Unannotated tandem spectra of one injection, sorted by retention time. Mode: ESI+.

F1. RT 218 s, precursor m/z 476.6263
mz            norm. int.
===========================
80.0570       100
89.0609       71
95.0868       49
102.0692      83
121.0680      31
124.0815      32
127.0776      32
133.0834      70
151.0766      31
155.0928      33
163.0355      41
164.1034      39
165.1167      45
192.1532      39
217.1376      37
227.1273      41
230.0533      36
258.1474      39
263.1544      32
337.1768      32
337.2425      33
391.2071      31
398.1177      36
441.2086      47
457.2570      40
459.2284      43
459.3184      33
474.2794      40

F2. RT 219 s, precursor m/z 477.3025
mz            norm. int.
===========================
81.0672       4
113.0596      4
122.0918      4
131.0862      4
153.0507      6
157.0720      7
173.1018      4
207.1015      6
209.0760      4
218.1613      6
227.1241      4
233.1643      5
267.1685      4
291.6950      4
292.1731      5
300.1125      4
323.1507      5
331.1555      4
443.3191      6
457.1481      4
459.2556      5
461.2167      8
461.2916      5
463.2776      4
465.6617      5
475.2673      17
475.6793      4
477.3027      100

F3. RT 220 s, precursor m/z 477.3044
mz            norm. int.
===========================
125.0956      6
135.1140      4
143.1098      6
153.0910      4
166.0985      4
218.0798      5
223.0877      5
233.1495      4
234.1653      4
245.1523      6
251.1206      5
265.1807      5
291.1566      4
292.1897      4
299.1398      4
317.1231      6
320.1592      4
323.1321      4
330.1520      4
396.2135      4
421.1774      4
423.2310      6
441.2211      4
461.2606      4
475.1881      4
475.2309      8
475.2654      8
477.3009      100

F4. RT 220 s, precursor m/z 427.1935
mz            norm. int.
===========================
95.0463       7
97.1027       9
99.0448       8
121.1033      8
143.0797      9
156.0088      18
159.1124      8
162.0536      9
164.0660      9
177.0468      8
184.0746      8
191.1034      10
210.1322      7
227.0773      7
227.1291      12
245.1408      10
249.0453      14
256.1019      8
262.1217      10
287.1767      10
335.6840      12
344.1321      8
352.2051      10
391.1898      12
393.2336      9
425.2187      36
425.2536      18
427.1909      100

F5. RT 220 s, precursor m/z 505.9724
mz            norm. int.
===========================
89.0578       72
95.0455       43
129.0859      25
133.0846      100
134.0909      26
146.1053      23
155.1026      23
165.0870      34
171.1028      29
177.1116      85
182.0686      23
199.0978      33
203.1449      46
222.1283      24
228.0644      25
233.0677      31
267.1346      31
293.1521      27
307.1694      27
308.1656      34
367.1745      27
429.1192      38
485.9353      28
487.2646      34
503.2295      35
503.2648      33
503.2850      34
504.2359      51

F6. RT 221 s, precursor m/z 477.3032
mz            norm. int.
===========================
117.0806      3
123.0788      3
131.0858      3
133.0789      3
149.0955      3
155.1014      3
173.1091      3
200.0854      3
221.0748      3
222.1084      6
227.0910      4
228.1145      3
231.1223      4
263.0745      3
270.0885      3
295.1269      4
307.1542      5
312.1075      3
314.0027      4
335.1936      4
403.2426      4
405.2567      4
425.0682      4
462.3241      4
469.7009      4
475.2295      8
475.2706      12
477.3025      100

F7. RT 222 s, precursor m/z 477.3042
mz            norm. int.
===========================
145.0739      4
147.0791      7
167.1016      6
170.1050      4
181.0712      4
188.1073      4
204.0880      4
205.0634      4
211.0626      7
223.0961      6
227.1123      4
241.1464      4
243.1706      4
245.1476      4
249.1519      4
251.1685      5
278.1548      5
297.1025      4
299.1497      5
336.1649      4
363.1586      4
444.2216      4
455.1546      4
461.2854      5
475.2094      6
475.2364      9
475.2668      14
477.3009      100

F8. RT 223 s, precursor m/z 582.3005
mz            norm. int.
===========================
101.0254      18
155.1038      15
163.1143      27
165.0933      21
173.0643      17
180.0805      15
184.0409      24
184.0729      100
203.1074      15
205.0824      17
213.1084      17
224.0623      17
243.1749      15
249.1465      18
259.1069      16
271.0911      16
307.1851      22
365.1930      19
387.2210      15
443.1663      20
535.1772      15
535.2823      20
563.3216      17
579.2860      37
579.3577      58
580.3085      40
580.3545      55
582.2947      90

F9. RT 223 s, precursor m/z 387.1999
mz            norm. int.
===========================
109.1041      10
123.0798      11
125.0543      13
127.1146      10
165.1199      11
167.0695      10
171.0830      10
175.1134      12
181.1181      15
189.1209      15
213.1109      17
217.0757      12
227.1301      19
262.0756      10
291.1069      10
293.1718      10
307.0624      10
309.2052      15
331.1866      10
335.2233      10
350.2415      10
351.2127      28
351.2566      10
355.1118      14
367.2420      14
369.1899      11
385.1775      17
387.1961      100

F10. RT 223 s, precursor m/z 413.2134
mz            norm. int.
===========================
93.0730       5
123.0429      6
127.0835      4
139.0736      8
150.0929      4
161.0960      5
165.0890      6
175.0710      7
181.0502      6
183.0983      12
183.1437      6
191.0724      10
191.1063      7
217.1219      4
222.0856      5
240.1503      4
246.1168      4
317.1855      4
328.8462      6
339.2106      6
352.1192      5
367.1149      5
377.2440      5
393.1538      4
404.2322      4
411.1678      5
411.2318      9
413.2117      100

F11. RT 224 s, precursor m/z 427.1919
mz            norm. int.
===========================
93.0710       6
125.0939      8
128.0755      6
131.0832      12
147.1156      7
155.1002      6
157.0271      5
157.0858      6
167.1077      9
181.0413      6
205.1177      6
211.1336      6
227.0580      8
236.0951      6
251.1841      7
269.1395      8
287.2122      7
312.1390      7
315.2022      7
349.2027      6
373.1995      8
373.6775      6
389.1800      6
389.2305      10
407.2388      8
409.2612      6
425.2151      65
427.1970      100

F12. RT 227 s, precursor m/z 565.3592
mz            norm. int.
===========================
99.0816       6
127.1139      5
133.0389      5
146.0945      6
165.1285      8
185.0809      8
215.1078      6
221.1272      6
225.1121      5
245.0903      6
246.0998      5
251.1291      15
265.1396      5
279.2018      7
287.0900      5
315.8921      5
323.1859      6
353.1963      5
355.1138      5
378.2095      6
380.1564      5
406.2248      6
466.1375      5
493.2426      6
563.2268      7
563.2720      14
563.3240      27
565.3555      100

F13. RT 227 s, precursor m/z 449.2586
mz            norm. int.
===========================
109.0985      20
133.1032      20
143.0804      21
151.1136      20
163.1081      33
165.0882      18
167.0700      27
201.0425      16
225.1113      22
227.1354      27
235.0917      18
244.1149      16
245.1410      26
251.1647      21
253.8314      16
267.1216      18
291.1655      18
335.1880      27
351.0905      15
375.1954      17
391.2162      19
393.2266      42
393.2544      20
417.2572      19
431.2339      26
434.2589      18
447.1958      40
447.2368      100

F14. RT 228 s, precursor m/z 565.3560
mz            norm. int.
===========================
99.0425       6
149.0948      6
153.0479      6
162.0868      4
167.0721      6
219.0495      4
221.1459      5
235.0749      4
243.1748      7
287.1203      7
299.1884      6
307.1523      4
356.1806      5
363.1943      5
393.2256      5
396.1986      5
431.1685      5
486.2220      4
505.2772      4
507.2689      7
545.2798      5
545.3232      5
547.2108      5
562.3152      7
563.2297      7
563.2939      28
563.3644      15
565.3553      100

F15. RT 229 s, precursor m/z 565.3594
mz            norm. int.
===========================
135.0817      11
153.0884      6
161.0890      6
177.1223      6
193.1214      9
207.1147      7
218.1139      7
230.1138      6
239.0747      9
249.1121      7
277.1464      10
291.1570      7
321.1778      8
323.1153      8
337.0971      6
351.1319      7
363.2118      9
365.1952      9
385.1964      7
398.6852      6
431.2003      6
446.6552      7
473.3137      8
531.2936      8
562.2999      10
563.2916      22
563.3549      21
565.3530      100

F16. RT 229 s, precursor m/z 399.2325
mz            norm. int.
===========================
97.0175       6
105.0710      9
107.0845      15
120.0894      7
127.0767      7
135.0446      6
149.0113      7
167.1086      11
170.0463      7
181.0846      10
203.1458      8
211.1359      7
217.1388      7
219.1047      7
233.0697      9
245.1347      6
304.1172      7
308.0395      7
312.1108      7
321.1454      8
363.2151      11
365.2278      10
367.2105      7
381.2277      12
397.1766      10
397.2162      12
397.2591      10
399.2378      100

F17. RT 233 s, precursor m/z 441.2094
mz            norm. int.
===========================
83.0843       2
117.0903      8
125.0943      2
127.1101      2
131.0728      3
175.1320      7
198.1035      2
211.0946      3
228.1314      2
231.1227      2
233.1121      3
233.1671      3
245.1369      4
251.1802      2
253.1037      3
267.1148      3
274.1042      2
337.2529      2
423.2377      2
425.3113      15
426.3112      6
427.3195      2
438.2770      2
438.3105      2
439.1095      2
439.2369      4
439.2821      4
441.2091      100

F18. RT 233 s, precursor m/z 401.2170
mz            norm. int.
===========================
97.1017       18
111.0800      9
121.0790      8
123.1141      10
125.0999      15
135.0554      9
147.0834      8
151.1166      9
157.0894      11
160.1227      9
171.1055      16
175.0897      13
189.1241      14
201.0525      9
201.1274      12
227.1262      12
238.1013      9
243.1204      10
285.1911      8
293.2135      23
311.0990      9
327.1949      8
348.2198      8
383.2397      9
399.1309      10
399.2253      15
399.3106      13
401.2195      100

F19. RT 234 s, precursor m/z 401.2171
mz            norm. int.
===========================
83.0438       5
97.1025       6
109.0670      5
109.1001      7
111.0820      12
125.0629      7
125.0970      10
144.0595      6
145.1138      6
149.0979      12
155.1169      7
157.0871      6
167.0714      8
171.0902      13
184.0699      7
210.1091      6
217.1240      6
227.1302      11
229.0422      7
229.0890      6
271.1593      6
293.1389      5
326.6548      7
341.0652      7
359.1833      6
383.2550      9
399.2231      12
401.2176      100

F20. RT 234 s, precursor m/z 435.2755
mz            norm. int.
===========================
85.0637       4
97.0998       5
125.0527      3
125.0944      7
155.1057      4
159.1190      5
183.0567      3
190.1218      4
211.0989      6
213.1163      8
223.1015      3
227.1298      7
231.1222      11
245.1376      8
275.1380      4
319.1508      12
321.1601      4
336.2072      3
377.2343      5
383.2089      6
385.2456      3
401.2204      7
402.2149      4
417.2115      4
417.2689      4
433.2238      19
433.2545      35
435.2704      100

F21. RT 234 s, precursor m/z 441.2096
mz            norm. int.
===========================
117.0906      6
131.0694      4
147.0815      2
175.0978      1
175.1334      5
179.1050      1
189.1251      1
201.1262      1
207.0648      1
211.0939      2
213.0445      1
231.1245      1
233.1754      2
245.1391      2
253.1038      2
267.1257      1
293.1701      1
297.0504      1
395.1883      1
407.2314      1
423.2926      2
425.2510      1
425.3137      13
426.3160      3
438.2616      1
439.2284      3
439.2600      3
441.2104      100

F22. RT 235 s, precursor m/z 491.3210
mz            norm. int.
===========================
112.0819      3
139.0736      3
163.1093      3
168.1108      3
185.1245      3
207.1018      3
221.1520      3
225.1083      3
233.1542      3
245.1484      3
263.0878      4
297.0318      3
317.1637      3
319.1862      3
351.1168      4
361.1651      3
391.2209      3
400.7075      4
410.6763      3
413.2239      3
448.2340      3
457.1740      5
457.2535      4
473.2707      4
475.2727      4
489.2488      16
489.2823      13
491.3169      100

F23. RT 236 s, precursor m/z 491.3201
mz            norm. int.
===========================
125.0954      3
133.0575      2
133.0991      3
143.1075      2
144.0778      2
149.0922      2
180.0965      2
181.1217      3
183.1024      4
191.1326      2
228.1369      2
234.1258      2
245.1463      2
289.1418      3
293.1443      2
308.1226      2
335.1745      2
335.6707      2
382.1920      2
399.2719      2
439.1415      3
457.1801      3
457.2953      3
475.3244      3
484.2485      2
489.1928      3
489.2595      12
491.3197      100

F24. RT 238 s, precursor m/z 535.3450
mz            norm. int.
===========================
147.0869      4
161.1275      3
171.0819      5
175.0910      4
179.0827      5
183.0572      4
183.0750      5
184.0750      4
195.1185      4
207.1372      4
233.1171      4
254.0930      3
269.1778      5
287.0920      4
292.2469      4
293.1914      4
383.2140      4
421.2221      4
433.2171      4
443.1994      4
457.1702      6
487.1940      4
499.2509      4
515.2818      3
519.3398      4
533.2687      18
533.3037      26
535.3375      100

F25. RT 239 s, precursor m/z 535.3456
mz            norm. int.
===========================
85.0576       3
121.0984      3
128.0633      3
158.0989      3
167.0683      3
227.1371      3
265.1013      3
283.1659      3
307.1363      3
335.1824      4
351.1753      4
365.1736      3
378.7007      3
379.2227      4
393.1847      3
434.2256      3
443.1996      3
477.2682      3
479.3367      3
511.7703      3
515.2729      4
517.3123      4
519.2870      3
519.3239      3
532.2632      6
533.2717      12
533.3076      18
535.3408      100

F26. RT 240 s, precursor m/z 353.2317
mz            norm. int.
===========================
95.0884       4
97.0449       3
99.0829       4
107.0517      6
121.1004      3
127.1100      3
155.1390      3
161.0038      3
171.1061      3
185.0890      3
187.1216      6
191.0484      3
192.1253      3
217.0725      3
223.1356      3
229.1222      4
234.1164      5
237.1550      4
266.1432      3
269.1862      4
312.0438      4
335.1835      8
336.2385      3
341.1676      4
345.1800      4
351.2150      23
351.2593      3
353.2292      100

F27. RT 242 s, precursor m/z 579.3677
mz            norm. int.
===========================
85.0649       3
101.0557      3
137.0584      4
140.0749      3
167.0698      3
190.0850      4
223.1275      4
259.0663      3
267.1519      4
284.1069      3
307.1512      4
336.1833      3
337.1608      3
340.1595      4
363.2128      3
403.1989      3
407.6884      5
430.1606      3
443.1337      3
462.1101      3
541.3599      3
563.3259      3
564.3480      5
576.3170      3
576.3786      4
577.3363      43
577.4231      3
579.3665      100

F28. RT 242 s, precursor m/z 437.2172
mz            norm. int.
===========================
139.1144      5
149.0134      7
167.1084      6
221.1785      4
245.1398      7
258.0639      4
268.1274      6
285.0261      4
291.1954      5
317.0837      4
332.1683      4
347.2209      4
350.2057      7
377.2007      4
387.1846      7
399.2520      4
401.2245      6
417.2166      6
417.2509      6
417.2822      8
423.1359      7
434.2668      6
435.2325      35
435.2690      100
437.2155      52

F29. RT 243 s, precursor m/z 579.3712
mz            norm. int.
===========================
95.0873       3
179.0522      4
181.0837      6
189.1283      6
203.0860      4
237.1084      3
245.1329      5
247.1333      4
260.0595      4
298.6948      6
343.1863      4
349.2121      4
404.1683      5
408.2128      4
421.2596      4
461.2422      5
517.2567      4
518.2872      5
523.3520      7
538.2182      4
559.3006      4
561.3446      4
563.3242      4
576.2490      4
576.3157      7
576.3549      8
577.3341      44
579.3673      100

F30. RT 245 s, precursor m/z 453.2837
mz            norm. int.
===========================
109.0997      7
121.1021      7
125.1023      9
128.0679      8
147.1148      6
159.0727      7
165.0906      9
165.1212      6
167.1036      11
169.0817      7
189.1168      7
207.1398      6
211.1237      6
217.0896      7
234.1466      7
243.1493      10
245.1344      21
247.1837      12
275.1975      10
281.1177      9
285.1823      7
309.1631      11
333.2093      7
351.2061      8
433.2556      15
450.2637      11
451.2656      100
453.2841      19

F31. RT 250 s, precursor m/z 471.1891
mz            norm. int.
===========================
81.0714       8
121.1026      7
125.0979      7
165.0929      13
172.0809      6
189.1069      8
195.0960      8
209.0471      21
223.1487      8
227.0585      23
227.1193      11
228.0404      7
243.0497      8
245.0698      21
246.0679      11
263.0841      12
283.0832      12
301.0984      18
319.1193      7
357.1186      8
393.0837      7
453.2619      7
455.2441      7
457.1730      6
468.2609      9
469.2298      6
469.2820      6
471.1885      100

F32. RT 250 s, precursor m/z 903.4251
mz            norm. int.
===========================
209.0474      5
227.0563      11
227.1273      4
245.0693      13
283.0798      6
301.0934      7
455.2243      5
471.1899      100
472.1924      27
473.1985      6
903.4261      11

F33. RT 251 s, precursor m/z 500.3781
mz            norm. int.
===========================
117.0927      67
123.0742      18
165.0908      26
175.1303      65
209.1496      17
231.1152      19
233.1735      39
245.0671      21
249.1600      19
261.1470      18
270.0815      19
284.7041      28
285.0223      18
292.2204      27
308.1740      17
379.6560      23
418.2999      20
423.1942      19
447.2850      21
464.3143      23
467.2889      23
471.1907      31
483.3531      100
484.3608      19
497.2572      19
497.2912      21
498.3392      18
500.3729      54

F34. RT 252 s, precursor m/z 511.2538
mz            norm. int.
===========================
107.0890      7
109.1042      6
125.0977      5
171.0990      5
205.0497      5
227.0618      6
245.1359      6
267.1254      6
279.1432      5
285.1320      5
295.6771      5
308.2287      5
323.1851      7
381.1990      5
391.7426      5
423.2253      5
457.2990      6
461.2933      6
477.2083      7
491.2948      12
493.2894      7
493.3131      7
508.2446      6
508.2840      14
508.3433      7
509.2516      24
509.3335      7
511.2508      100

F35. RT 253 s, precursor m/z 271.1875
mz            norm. int.
===========================
81.0685       10
85.0662       6
91.0548       6
97.1016       5
99.0810       8
121.0654      6
137.1308      5
143.1058      5
147.0737      6
151.1127      7
156.0065      5
163.0160      6
181.1598      7
202.0383      9
215.1447      6
217.1192      15
234.1044      12
234.1668      8
235.1723      9
235.1957      5
239.0722      5
253.1415      6
253.2157      14
257.0286      7
258.1157      10
260.7930      10
269.0674      6
271.1848      100

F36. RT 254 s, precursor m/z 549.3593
mz            norm. int.
===========================
99.0609       2
102.0647      2
111.0770      3
126.0678      2
143.1107      3
184.0721      3
215.0351      3
217.0818      2
229.1476      2
291.1538      2
307.1185      3
331.1472      3
430.2508      3
433.2068      3
433.2553      3
435.2282      3
447.2294      4
469.3199      3
494.0047      4
511.3398      3
512.3519      3
528.3795      2
531.2900      4
534.3161      4
546.2900      3
547.2921      17
547.3726      6
549.3593      100

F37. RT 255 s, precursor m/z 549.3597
mz            norm. int.
===========================
117.0943      2
163.1093      2
209.1543      2
211.1235      2
227.1360      3
281.1251      2
285.1407      2
291.1548      3
329.1721      2
336.1833      2
349.1983      2
359.1454      3
373.2079      2
375.1232      2
379.2075      2
393.1860      3
429.2377      2
457.2456      2
479.2624      2
493.2707      2
493.3105      2
531.2954      5
533.3026      3
546.3317      2
547.2058      2
547.2930      12
547.3571      4
549.3620      100

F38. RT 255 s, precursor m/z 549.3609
mz            norm. int.
===========================
85.0239       2
99.0434       3
140.9888      2
191.1069      2
207.1401      2
209.1435      3
223.0960      2
229.1438      3
267.1553      2
293.1692      2
319.1381      2
335.1964      3
339.1815      2
349.1929      3
352.2412      2
449.2643      2
479.2690      2
493.3130      2
511.2756      2
517.3492      2
529.2138      2
532.2919      3
533.3313      2
533.3707      2
534.8403      2
546.3260      3
547.2952      10
549.3605      100

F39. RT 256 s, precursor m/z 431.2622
mz            norm. int.
===========================
125.0980      5
142.0097      4
143.0334      3
143.0936      4
155.0994      4
167.0826      3
171.0971      3
195.1126      4
203.1084      4
207.0964      3
209.1528      5
215.0649      3
227.1310      11
245.1331      5
255.1749      4
270.1092      5
305.1464      3
315.1663      3
327.1921      3
349.1830      3
366.2180      4
395.2852      6
398.2183      3
415.2357      7
415.2831      4
429.1948      4
429.2289      5
431.2608      100

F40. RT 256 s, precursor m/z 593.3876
mz            norm. int.
===========================
99.0840       5
125.0957      3
169.0517      3
201.1163      3
209.1564      4
229.1372      4
245.1378      5
246.1484      4
289.1303      4
325.2018      4
387.2118      4
413.2305      4
421.1989      3
431.2033      4
437.2245      4
437.2522      3
555.2800      4
557.3326      4
575.3123      3
575.3816      7
577.2992      4
590.2449      4
590.3068      9
590.3912      5
591.2186      4
591.3154      23
591.3519      18
593.3879      100

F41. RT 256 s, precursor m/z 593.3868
mz            norm. int.
===========================
181.0456      4
208.9930      4
225.1113      4
237.1098      3
245.1429      3
268.1911      3
284.1506      3
292.1967      4
296.1430      3
337.1738      4
355.2277      5
359.1889      3
379.1905      3
393.2185      3
434.1758      4
435.2200      3
478.2433      4
494.2633      3
499.7191      3
517.3082      4
537.3603      4
542.6072      3
573.3408      4
590.3867      9
590.4418      5
591.3093      19
591.3515      18
593.3862      100

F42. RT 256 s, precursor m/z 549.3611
mz            norm. int.
===========================
205.1161      3
225.1135      3
227.1286      2
245.1391      3
247.1344      2
267.0648      3
275.1641      3
285.9857      3
290.1420      2
293.1762      4
333.1722      3
335.1773      3
337.0389      2
344.6619      2
349.2013      3
351.1736      2
359.1258      2
359.1614      2
363.1837      3
434.2261      4
464.2903      2
495.2937      2
509.7405      2
529.2797      6
546.2914      2
547.2827      11
547.3257      10
549.3600      100

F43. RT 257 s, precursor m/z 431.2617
mz            norm. int.
===========================
103.0374      5
133.0679      5
145.0605      4
156.1262      4
164.0610      5
175.0936      5
193.1280      6
221.1235      4
227.0581      7
235.1626      5
239.1247      7
243.1211      4
261.1908      4
276.1375      5
278.0909      5
289.1413      7
292.1008      5
326.1865      5
367.2021      5
371.2546      5
394.2686      4
395.2653      4
415.2433      6
416.2351      4
429.1863      6
429.2340      5
429.2625      7
431.2620      100

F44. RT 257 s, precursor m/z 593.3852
mz            norm. int.
===========================
123.0419      3
123.0818      3
171.1093      3
189.1177      3
245.1355      3
288.1689      3
301.1936      2
355.1303      2
375.1763      4
377.1933      4
377.2356      3
378.2232      4
379.1800      2
417.2247      2
421.2320      2
449.2398      4
493.2708      3
511.2927      2
529.2839      3
535.2856      3
538.3295      3
573.2856      3
573.3331      3
590.3377      4
590.4034      3
591.3079      23
591.3488      12
593.3887      100

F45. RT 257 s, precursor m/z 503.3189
mz            norm. int.
===========================
121.0689      5
123.0419      6
133.1150      6
161.0942      7
177.1079      5
179.1080      5
181.0500      5
183.0555      5
195.0708      6
218.0980      6
231.0922      6
245.1203      6
274.0228      5
289.2468      5
305.3322      5
349.1935      6
369.2332      5
411.1617      5
412.1876      5
428.1078      5
459.2686      7
469.3218      6
473.3356      5
475.2960      6
483.2648      8
485.2495      8
501.2755      24
503.3142      100

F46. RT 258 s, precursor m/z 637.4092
mz            norm. int.
===========================
119.0854      4
121.0640      5
125.0844      6
137.0882      6
207.0633      5
225.0273      4
251.1275      8
255.1371      4
261.1227      4
323.1582      4
333.1724      6
351.2083      4
353.2248      4
361.2016      8
368.2071      5
369.1696      4
372.2129      4
377.1938      4
379.2146      4
425.2446      6
469.7136      5
601.2596      4
617.3560      7
633.3140      5
634.3504      13
634.4550      5
635.3719      26
637.4078      100

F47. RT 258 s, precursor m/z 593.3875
mz            norm. int.
===========================
99.0843       5
120.0792      5
125.0567      8
127.1119      8
135.0824      6
160.0428      6
193.1189      5
249.1452      5
263.1255      5
269.0607      5
333.2016      5
335.1819      4
351.2514      4
353.2441      4
359.1874      6
376.2122      6
379.1675      7
379.2021      5
397.1890      7
401.2273      5
431.3287      5
433.2153      4
450.2227      6
535.2867      5
575.3472      4
591.2586      10
591.3170      35
593.3840      100

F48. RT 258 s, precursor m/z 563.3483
mz            norm. int.
===========================
153.0894      8
157.0967      8
163.0653      8
165.0930      9
205.0944      7
221.1518      7
227.0532      8
233.1062      10
247.0968      7
309.1984      7
312.1613      7
333.6852      8
359.2564      9
371.2304      7
373.2050      8
387.2341      25
421.8383      9
447.2388      9
475.3151      10
491.3146      8
519.2802      8
527.3235      8
545.2656      8
560.2775      7
560.3270      13
561.3358      60
561.3847      11
563.3502      100

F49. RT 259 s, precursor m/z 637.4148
mz            norm. int.
===========================
124.0828      3
171.1022      4
207.1395      4
209.0535      3
223.1367      3
227.1269      5
270.1978      4
293.1703      5
323.1617      4
341.1732      3
351.2161      3
379.2414      5
393.2208      3
425.2440      3
451.3595      3
465.2702      3
519.2426      4
534.9652      3
566.3625      4
572.1401      3
583.3020      5
617.3557      4
619.3207      3
634.3730      6
635.2637      5
635.3745      38
635.4460      5
637.4141      100

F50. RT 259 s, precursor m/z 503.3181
mz            norm. int.
===========================
111.0801      5
134.1001      4
143.1086      4
159.1189      4
183.0960      4
185.0827      4
195.1142      4
245.1343      5
248.0954      3
249.1509      5
317.2627      4
333.2058      4
340.2466      4
387.2318      4
419.6747      4
447.3179      5
458.3138      4
467.2597      4
483.3448      5
487.2519      5
487.2901      5
488.2870      4
500.2758      7
500.3177      5
501.2367      7
501.2927      15
501.4314      4
503.3188      100

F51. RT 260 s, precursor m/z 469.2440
mz            norm. int.
===========================
79.0556       10
101.0585      10
121.0914      12
125.1039      14
139.0803      8
145.0764      11
151.1158      8
155.0515      7
161.0957      19
165.0903      10
177.1290      7
189.1119      8
227.1300      19
245.1440      10
258.1578      8
285.1412      12
289.1338      9
301.2098      8
345.2313      8
417.2485      8
426.1669      11
440.1964      8
450.8927      8
452.7273      9
466.2698      19
467.2628      72
467.3360      8
469.2397      100
